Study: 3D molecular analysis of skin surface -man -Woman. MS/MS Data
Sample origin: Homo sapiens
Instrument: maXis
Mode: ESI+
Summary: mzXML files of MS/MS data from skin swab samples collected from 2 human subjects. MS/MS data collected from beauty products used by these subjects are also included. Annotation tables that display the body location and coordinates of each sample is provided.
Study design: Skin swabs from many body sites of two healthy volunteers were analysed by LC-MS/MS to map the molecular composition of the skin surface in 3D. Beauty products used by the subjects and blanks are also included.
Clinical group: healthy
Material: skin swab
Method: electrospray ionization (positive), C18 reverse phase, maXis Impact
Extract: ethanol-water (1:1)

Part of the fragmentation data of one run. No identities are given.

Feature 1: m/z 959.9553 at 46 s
[Mz 583.900 y 25; Mz 594.742 y 5; Mz 623.356 y 31; Mz 751.320 y 50; Mz 785.185 y 37; Mz 826.929 y 33; Mz 858.159 y 9; Mz 868.146 y 38; Mz 885.733 y 6; Mz 959.961 y 100]

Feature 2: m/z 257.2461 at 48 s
[Mz 147.040 y 30; Mz 159.126 y 42; Mz 176.068 y 25; Mz 178.836 y 42; Mz 205.913 y 31; Mz 205.933 y 15; Mz 207.143 y 50; Mz 213.188 y 42; Mz 214.163 y 18; Mz 219.203 y 36; Mz 225.033 y 46; Mz 257.247 y 100]

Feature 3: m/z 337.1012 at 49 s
[Mz 257.015 y 23; Mz 335.262 y 22; Mz 337.102 y 100]

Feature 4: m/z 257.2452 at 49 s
[Mz 100.115 y 53; Mz 105.045 y 36; Mz 111.122 y 32; Mz 113.998 y 46; Mz 125.992 y 35; Mz 129.089 y 35; Mz 139.111 y 46; Mz 145.123 y 36; Mz 149.006 y 42; Mz 163.149 y 34; Mz 177.091 y 37; Mz 201.193 y 37; Mz 218.987 y 35; Mz 236.948 y 34; Mz 239.110 y 39; Mz 239.140 y 36; Mz 255.238 y 45; Mz 257.246 y 100]

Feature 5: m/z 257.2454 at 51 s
[Mz 113.105 y 35; Mz 121.100 y 9; Mz 125.097 y 27; Mz 139.111 y 31; Mz 140.827 y 20; Mz 167.087 y 25; Mz 178.965 y 10; Mz 187.163 y 37; Mz 199.150 y 23; Mz 209.185 y 22; Mz 210.939 y 14; Mz 219.222 y 20; Mz 225.762 y 15; Mz 237.220 y 22; Mz 239.154 y 23; Mz 255.216 y 13; Mz 257.247 y 100]

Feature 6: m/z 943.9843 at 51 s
[Mz 280.859 y 4; Mz 383.062 y 23; Mz 385.160 y 13; Mz 449.881 y 31; Mz 598.227 y 30; Mz 628.785 y 14; Mz 686.388 y 28; Mz 743.990 y 27; Mz 784.989 y 29; Mz 789.966 y 17; Mz 939.932 y 5; Mz 943.997 y 100]

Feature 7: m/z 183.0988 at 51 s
[Mz 97.962 y 32; Mz 105.073 y 41; Mz 107.082 y 33; Mz 111.119 y 30; Mz 120.888 y 46; Mz 123.073 y 5; Mz 123.097 y 9; Mz 141.956 y 100; Mz 142.963 y 30; Mz 147.001 y 22; Mz 156.145 y 24; Mz 159.961 y 33; Mz 171.031 y 31; Mz 183.097 y 50]

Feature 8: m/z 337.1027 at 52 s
[Mz 198.045 y 45; Mz 227.083 y 33; Mz 243.003 y 31; Mz 248.984 y 23; Mz 281.764 y 11; Mz 321.298 y 30; Mz 335.220 y 39; Mz 337.106 y 100]

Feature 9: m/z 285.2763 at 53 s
[Mz 85.083 y 24; Mz 95.085 y 21; Mz 107.091 y 24; Mz 123.116 y 24; Mz 145.120 y 20; Mz 149.128 y 23; Mz 150.133 y 23; Mz 173.156 y 24; Mz 177.168 y 20; Mz 191.181 y 20; Mz 221.160 y 24; Mz 244.999 y 31; Mz 255.070 y 26; Mz 265.250 y 29; Mz 268.164 y 27; Mz 268.266 y 23; Mz 268.706 y 21; Mz 285.279 y 100]

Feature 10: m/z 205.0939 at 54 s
[Mz 100.937 y 23; Mz 117.950 y 19; Mz 118.062 y 34; Mz 127.050 y 25; Mz 142.065 y 23; Mz 143.078 y 29; Mz 144.864 y 22; Mz 146.063 y 26; Mz 146.963 y 27; Mz 170.060 y 22; Mz 181.974 y 22; Mz 187.885 y 31; Mz 187.989 y 24; Mz 188.035 y 29; Mz 188.072 y 100; Mz 189.071 y 18; Mz 202.787 y 29; Mz 205.091 y 24]

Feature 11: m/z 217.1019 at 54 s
[Mz 114.981 y 61; Mz 135.052 y 80; Mz 176.940 y 70; Mz 180.942 y 89; Mz 190.986 y 100; Mz 197.018 y 91]

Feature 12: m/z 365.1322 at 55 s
[Mz 132.102 y 40; Mz 132.930 y 44; Mz 154.983 y 26; Mz 196.094 y 37; Mz 210.146 y 5; Mz 217.934 y 5; Mz 244.028 y 17; Mz 263.091 y 45; Mz 267.278 y 50; Mz 277.109 y 26; Mz 363.191 y 23; Mz 363.248 y 21; Mz 365.130 y 100]

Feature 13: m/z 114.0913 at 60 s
[Mz 111.973 y 22; Mz 112.112 y 27; Mz 114.092 y 100]

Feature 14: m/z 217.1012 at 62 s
[Mz 144.079 y 23; Mz 154.568 y 8; Mz 184.101 y 15; Mz 217.103 y 100]

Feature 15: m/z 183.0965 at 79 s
[Mz 83.897 y 26; Mz 99.931 y 35; Mz 113.060 y 30; Mz 123.042 y 33; Mz 140.962 y 26; Mz 141.961 y 55; Mz 142.963 y 32; Mz 143.998 y 30; Mz 155.068 y 23; Mz 156.143 y 43; Mz 181.082 y 53; Mz 183.097 y 100]

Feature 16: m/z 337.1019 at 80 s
[Mz 95.021 y 17; Mz 167.000 y 18; Mz 172.941 y 15; Mz 183.106 y 18; Mz 223.093 y 19; Mz 224.127 y 15; Mz 225.034 y 15; Mz 227.095 y 16; Mz 229.933 y 16; Mz 233.833 y 13; Mz 254.177 y 18; Mz 279.324 y 27; Mz 298.249 y 22; Mz 314.151 y 21; Mz 317.194 y 15; Mz 318.880 y 19; Mz 319.058 y 15; Mz 337.105 y 100]

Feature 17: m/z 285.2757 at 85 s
[Mz 111.078 y 23; Mz 115.031 y 22; Mz 117.102 y 27; Mz 121.846 y 17; Mz 125.095 y 35; Mz 145.121 y 22; Mz 148.992 y 24; Mz 152.054 y 21; Mz 167.005 y 19; Mz 168.159 y 35; Mz 173.151 y 24; Mz 207.146 y 28; Mz 208.975 y 20; Mz 209.191 y 13; Mz 265.262 y 18; Mz 277.173 y 22; Mz 283.159 y 23; Mz 285.273 y 100]

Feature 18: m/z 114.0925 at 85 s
[Mz 113.058 y 26; Mz 113.083 y 22; Mz 113.847 y 16; Mz 114.091 y 100]

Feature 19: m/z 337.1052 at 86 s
[Mz 101.079 y 39; Mz 125.976 y 33; Mz 158.968 y 52; Mz 262.949 y 45; Mz 263.999 y 29; Mz 295.044 y 45; Mz 297.092 y 47; Mz 303.302 y 40; Mz 337.104 y 100]

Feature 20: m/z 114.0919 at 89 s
[Mz 107.895 y 31; Mz 112.059 y 24; Mz 114.093 y 100]

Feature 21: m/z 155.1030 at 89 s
[Mz 136.071 y 100; Mz 137.064 y 78; Mz 144.919 y 34]

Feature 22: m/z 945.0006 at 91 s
[Mz 124.162 y 72; Mz 145.107 y 12; Mz 412.152 y 72; Mz 412.431 y 72; Mz 439.915 y 93; Mz 443.169 y 70; Mz 541.080 y 91; Mz 549.977 y 88; Mz 638.719 y 12; Mz 658.004 y 100; Mz 702.470 y 16; Mz 704.507 y 30; Mz 710.649 y 26; Mz 753.526 y 47; Mz 802.648 y 14; Mz 805.883 y 67; Mz 931.798 y 60; Mz 945.008 y 47]

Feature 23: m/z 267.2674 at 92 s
[Mz 83.881 y 76; Mz 99.046 y 71; Mz 109.106 y 96; Mz 127.068 y 78; Mz 163.138 y 76; Mz 173.154 y 100; Mz 213.087 y 69; Mz 220.090 y 12; Mz 221.021 y 71; Mz 223.213 y 31; Mz 225.159 y 88; Mz 265.100 y 82; Mz 265.145 y 53]

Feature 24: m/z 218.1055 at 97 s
[Mz 103.071 y 65; Mz 118.907 y 100; Mz 142.961 y 80; Mz 179.902 y 11; Mz 180.955 y 69; Mz 185.094 y 22; Mz 187.116 y 56; Mz 194.942 y 67; Mz 199.985 y 83]

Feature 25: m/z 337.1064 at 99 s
[Mz 182.982 y 7; Mz 184.101 y 30; Mz 257.245 y 25; Mz 263.007 y 24; Mz 275.987 y 4; Mz 295.187 y 14; Mz 318.045 y 23; Mz 337.104 y 100]

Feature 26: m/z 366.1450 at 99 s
[Mz 167.005 y 61; Mz 188.997 y 59; Mz 226.912 y 94; Mz 233.067 y 24; Mz 260.926 y 100; Mz 355.344 y 10; Mz 364.110 y 69; Mz 364.197 y 80]

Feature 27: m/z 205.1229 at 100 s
[Mz 115.041 y 26; Mz 115.937 y 50; Mz 130.065 y 47; Mz 159.096 y 39; Mz 182.918 y 5; Mz 185.088 y 12; Mz 186.091 y 9; Mz 188.030 y 39; Mz 188.072 y 100; Mz 188.953 y 25; Mz 189.126 y 48]

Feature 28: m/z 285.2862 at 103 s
[Mz 110.042 y 9; Mz 117.095 y 79; Mz 127.142 y 77; Mz 149.130 y 72; Mz 153.062 y 79; Mz 179.195 y 100; Mz 192.179 y 70; Mz 203.158 y 49; Mz 211.153 y 60; Mz 215.198 y 82; Mz 247.172 y 42; Mz 247.245 y 67; Mz 262.852 y 81; Mz 283.156 y 74]

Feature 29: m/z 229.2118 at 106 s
[Mz 102.122 y 76; Mz 135.049 y 65; Mz 186.915 y 53; Mz 186.956 y 84; Mz 187.125 y 100; Mz 209.070 y 51; Mz 211.112 y 63; Mz 212.996 y 76]

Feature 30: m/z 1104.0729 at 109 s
[Mz 158.966 y 18; Mz 183.103 y 100; Mz 185.085 y 18; Mz 193.204 y 33; Mz 213.110 y 52; Mz 213.185 y 8; Mz 349.315 y 7; Mz 392.977 y 26; Mz 524.495 y 49; Mz 736.614 y 31; Mz 798.199 y 18; Mz 856.119 y 37; Mz 861.976 y 21; Mz 916.634 y 41; Mz 944.991 y 29; Mz 1014.081 y 51; Mz 1065.913 y 18; Mz 1076.740 y 24]

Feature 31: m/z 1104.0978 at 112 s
[Mz 160.798 y 40; Mz 162.968 y 45; Mz 181.089 y 32; Mz 183.102 y 100; Mz 184.104 y 37; Mz 365.128 y 27; Mz 684.841 y 23; Mz 821.051 y 24; Mz 830.155 y 22; Mz 913.553 y 31; Mz 918.432 y 29; Mz 943.987 y 27; Mz 975.931 y 22; Mz 1001.445 y 34; Mz 1004.831 y 23; Mz 1017.857 y 23; Mz 1062.966 y 34; Mz 1100.157 y 22]

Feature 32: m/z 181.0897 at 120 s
[Mz 94.955 y 18; Mz 97.969 y 35; Mz 125.062 y 33; Mz 126.941 y 37; Mz 141.137 y 37; Mz 141.961 y 48; Mz 151.110 y 36; Mz 156.148 y 41; Mz 159.969 y 100]

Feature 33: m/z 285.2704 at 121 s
[Mz 113.062 y 28; Mz 131.113 y 66; Mz 135.126 y 48; Mz 149.006 y 21; Mz 149.130 y 100; Mz 158.201 y 34; Mz 162.887 y 23; Mz 167.190 y 42; Mz 181.076 y 53; Mz 187.166 y 49; Mz 201.183 y 22; Mz 203.871 y 42; Mz 224.920 y 43; Mz 226.023 y 36; Mz 243.231 y 51; Mz 247.247 y 29; Mz 251.093 y 54; Mz 283.160 y 51]

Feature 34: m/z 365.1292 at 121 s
[Mz 164.198 y 2; Mz 206.134 y 21; Mz 243.109 y 19; Mz 253.724 y 9; Mz 276.004 y 14; Mz 281.901 y 12; Mz 289.054 y 18; Mz 300.981 y 17; Mz 304.249 y 30; Mz 306.193 y 17; Mz 309.153 y 17; Mz 310.937 y 15; Mz 319.183 y 13; Mz 341.245 y 19; Mz 365.132 y 100]

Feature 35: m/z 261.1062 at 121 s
[Mz 143.073 y 50; Mz 151.000 y 40; Mz 186.089 y 37; Mz 211.061 y 39; Mz 213.078 y 36; Mz 243.960 y 35; Mz 261.106 y 100]

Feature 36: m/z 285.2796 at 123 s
[Mz 93.072 y 45; Mz 95.089 y 62; Mz 108.053 y 33; Mz 117.093 y 44; Mz 139.112 y 54; Mz 163.156 y 48; Mz 187.171 y 43; Mz 206.917 y 7; Mz 229.215 y 49; Mz 244.993 y 37; Mz 285.281 y 100]

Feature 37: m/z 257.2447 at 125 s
[Mz 113.026 y 30; Mz 128.931 y 32; Mz 129.107 y 38; Mz 139.106 y 35; Mz 161.126 y 33; Mz 201.186 y 10; Mz 211.981 y 28; Mz 217.015 y 36; Mz 221.163 y 42; Mz 223.213 y 29; Mz 241.124 y 40; Mz 245.810 y 18; Mz 257.247 y 100]

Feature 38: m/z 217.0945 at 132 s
[Mz 83.001 y 8; Mz 129.947 y 8; Mz 136.924 y 73; Mz 140.924 y 100; Mz 141.089 y 76; Mz 144.082 y 80; Mz 169.913 y 51; Mz 173.017 y 71; Mz 192.949 y 97; Mz 200.010 y 66]

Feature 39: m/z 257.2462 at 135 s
[Mz 107.086 y 34; Mz 116.998 y 17; Mz 153.126 y 28; Mz 161.920 y 32; Mz 163.077 y 11; Mz 177.160 y 34; Mz 181.150 y 27; Mz 219.208 y 34; Mz 227.050 y 34; Mz 230.014 y 19; Mz 254.294 y 11; Mz 255.108 y 22; Mz 257.246 y 100]

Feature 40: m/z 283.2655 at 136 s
[Mz 153.126 y 100; Mz 167.174 y 51; Mz 172.970 y 11; Mz 177.163 y 66; Mz 180.146 y 11; Mz 219.119 y 74; Mz 219.205 y 64; Mz 225.162 y 89; Mz 262.088 y 74; Mz 265.252 y 40; Mz 281.109 y 92]

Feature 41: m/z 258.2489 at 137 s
[Mz 95.083 y 53; Mz 97.102 y 58; Mz 99.115 y 82; Mz 153.130 y 39; Mz 173.151 y 44; Mz 173.966 y 57; Mz 199.880 y 8; Mz 217.936 y 57; Mz 251.048 y 54; Mz 258.250 y 100]

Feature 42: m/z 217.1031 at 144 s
[Mz 144.569 y 9; Mz 167.110 y 18; Mz 174.024 y 27; Mz 217.104 y 100]

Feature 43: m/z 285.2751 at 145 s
[Mz 127.111 y 13; Mz 138.129 y 16; Mz 143.106 y 13; Mz 155.142 y 11; Mz 163.149 y 14; Mz 167.110 y 15; Mz 172.858 y 17; Mz 193.184 y 12; Mz 201.185 y 12; Mz 209.124 y 12; Mz 213.176 y 13; Mz 218.895 y 13; Mz 223.097 y 12; Mz 225.126 y 14; Mz 263.178 y 18; Mz 263.792 y 14; Mz 283.153 y 13; Mz 285.278 y 100]

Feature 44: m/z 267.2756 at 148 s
[Mz 95.085 y 81; Mz 97.101 y 80; Mz 113.134 y 87; Mz 123.051 y 74; Mz 127.145 y 65; Mz 141.094 y 72; Mz 181.057 y 96; Mz 189.090 y 72; Mz 194.049 y 69; Mz 225.081 y 96; Mz 227.038 y 91; Mz 236.155 y 87; Mz 238.086 y 63; Mz 239.855 y 93; Mz 249.006 y 70; Mz 249.261 y 70; Mz 265.071 y 100; Mz 265.141 y 74]

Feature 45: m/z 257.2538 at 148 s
[Mz 75.040 y 40; Mz 85.865 y 70; Mz 126.947 y 100; Mz 135.121 y 60; Mz 143.099 y 40; Mz 154.979 y 94; Mz 169.074 y 81; Mz 181.065 y 81; Mz 192.008 y 74; Mz 223.133 y 58; Mz 229.013 y 94; Mz 237.224 y 85; Mz 239.150 y 74; Mz 240.142 y 72; Mz 241.730 y 43; Mz 255.121 y 58]

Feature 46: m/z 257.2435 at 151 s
[Mz 74.916 y 29; Mz 109.102 y 31; Mz 136.969 y 31; Mz 137.132 y 26; Mz 143.855 y 22; Mz 153.126 y 26; Mz 159.132 y 8; Mz 188.136 y 25; Mz 213.017 y 6; Mz 216.795 y 21; Mz 221.122 y 23; Mz 223.136 y 17; Mz 223.162 y 33; Mz 247.222 y 6; Mz 257.246 y 100]

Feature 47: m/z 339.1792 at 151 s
[Mz 163.080 y 43; Mz 188.092 y 37; Mz 202.866 y 25; Mz 213.130 y 35; Mz 297.284 y 38; Mz 301.005 y 31; Mz 305.218 y 37; Mz 322.101 y 19; Mz 337.101 y 100; Mz 337.169 y 37; Mz 337.209 y 15]

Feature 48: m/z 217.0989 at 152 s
[Mz 93.921 y 80; Mz 130.059 y 69; Mz 144.080 y 47; Mz 178.099 y 20; Mz 181.089 y 64; Mz 186.929 y 75; Mz 188.068 y 58; Mz 215.064 y 100]

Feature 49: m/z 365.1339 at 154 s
[Mz 215.070 y 26; Mz 227.030 y 9; Mz 252.169 y 26; Mz 263.918 y 20; Mz 359.242 y 14; Mz 365.138 y 100]

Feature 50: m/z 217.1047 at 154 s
[Mz 95.045 y 53; Mz 133.932 y 60; Mz 144.083 y 98; Mz 144.898 y 10; Mz 144.994 y 28; Mz 145.077 y 65; Mz 169.087 y 77; Mz 175.084 y 48; Mz 176.932 y 83; Mz 183.100 y 70; Mz 197.980 y 35; Mz 200.258 y 52; Mz 200.963 y 45; Mz 201.016 y 100]

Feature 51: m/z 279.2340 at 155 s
[Mz 124.140 y 64; Mz 172.108 y 75; Mz 189.038 y 79; Mz 198.976 y 83; Mz 220.013 y 100; Mz 222.758 y 9; Mz 223.029 y 34; Mz 223.091 y 81; Mz 248.043 y 83; Mz 259.033 y 77; Mz 259.257 y 49; Mz 273.112 y 45; Mz 277.106 y 25]

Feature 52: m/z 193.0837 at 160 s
[Mz 108.009 y 69; Mz 124.997 y 33; Mz 134.102 y 72; Mz 135.049 y 55; Mz 157.978 y 100]

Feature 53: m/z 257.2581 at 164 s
[Mz 119.081 y 56; Mz 125.095 y 57; Mz 160.142 y 56; Mz 163.088 y 63; Mz 163.161 y 62; Mz 170.054 y 51; Mz 173.182 y 75; Mz 179.110 y 78; Mz 185.080 y 84; Mz 196.092 y 63; Mz 213.933 y 52; Mz 219.898 y 86; Mz 224.136 y 70; Mz 233.934 y 81; Mz 234.025 y 75; Mz 237.113 y 49; Mz 239.125 y 57; Mz 255.118 y 100]

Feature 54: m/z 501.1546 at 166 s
[Mz 123.044 y 59; Mz 127.963 y 31; Mz 128.105 y 24; Mz 146.968 y 59; Mz 207.115 y 33; Mz 210.226 y 33; Mz 212.895 y 50; Mz 237.104 y 59; Mz 261.100 y 38; Mz 275.082 y 32; Mz 276.282 y 41; Mz 317.148 y 54; Mz 354.085 y 37; Mz 370.135 y 42; Mz 371.147 y 55; Mz 497.432 y 69; Mz 499.182 y 47; Mz 501.154 y 100]

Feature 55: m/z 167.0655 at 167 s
[Mz 109.102 y 85; Mz 125.985 y 85; Mz 131.089 y 100; Mz 139.078 y 55; Mz 149.091 y 47; Mz 167.066 y 55]

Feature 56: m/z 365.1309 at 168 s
[Mz 123.122 y 38; Mz 153.858 y 43; Mz 163.108 y 23; Mz 189.071 y 27; Mz 193.993 y 34; Mz 226.235 y 11; Mz 232.975 y 18; Mz 233.182 y 19; Mz 243.953 y 28; Mz 289.098 y 17; Mz 294.831 y 22; Mz 304.211 y 34; Mz 313.124 y 30; Mz 317.169 y 4; Mz 337.388 y 16; Mz 342.121 y 41; Mz 363.248 y 14; Mz 365.135 y 100]

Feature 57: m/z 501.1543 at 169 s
[Mz 135.045 y 12; Mz 171.179 y 12; Mz 188.071 y 11; Mz 234.970 y 10; Mz 243.230 y 10; Mz 249.141 y 9; Mz 268.073 y 10; Mz 283.015 y 12; Mz 297.170 y 13; Mz 304.127 y 9; Mz 310.719 y 10; Mz 320.168 y 10; Mz 356.170 y 15; Mz 377.659 y 13; Mz 421.322 y 14; Mz 460.091 y 12; Mz 461.385 y 10; Mz 501.158 y 100]

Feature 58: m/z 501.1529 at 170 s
[Mz 137.061 y 9; Mz 141.068 y 8; Mz 204.986 y 8; Mz 211.069 y 10; Mz 221.077 y 12; Mz 227.017 y 9; Mz 241.142 y 9; Mz 244.124 y 8; Mz 262.114 y 9; Mz 285.269 y 9; Mz 328.996 y 8; Mz 370.116 y 8; Mz 434.086 y 10; Mz 439.151 y 11; Mz 483.074 y 9; Mz 498.147 y 12; Mz 499.178 y 9; Mz 501.157 y 100]

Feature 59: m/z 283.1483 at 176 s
[Mz 91.061 y 53; Mz 124.082 y 35; Mz 127.113 y 34; Mz 155.110 y 38; Mz 163.128 y 44; Mz 167.077 y 38; Mz 169.017 y 37; Mz 191.055 y 40; Mz 191.104 y 38; Mz 199.060 y 34; Mz 203.028 y 46; Mz 206.051 y 38; Mz 221.071 y 41; Mz 223.096 y 41; Mz 239.147 y 35; Mz 254.095 y 45; Mz 268.151 y 38; Mz 283.152 y 100]

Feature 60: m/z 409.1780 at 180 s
[Mz 152.024 y 26; Mz 203.175 y 39; Mz 211.052 y 45; Mz 223.100 y 25; Mz 251.127 y 40; Mz 267.119 y 34; Mz 269.032 y 34; Mz 278.144 y 29; Mz 278.171 y 24; Mz 278.327 y 43; Mz 282.269 y 41; Mz 335.195 y 26; Mz 354.119 y 29; Mz 389.136 y 32; Mz 392.204 y 24; Mz 401.123 y 45; Mz 406.907 y 42; Mz 409.180 y 100]
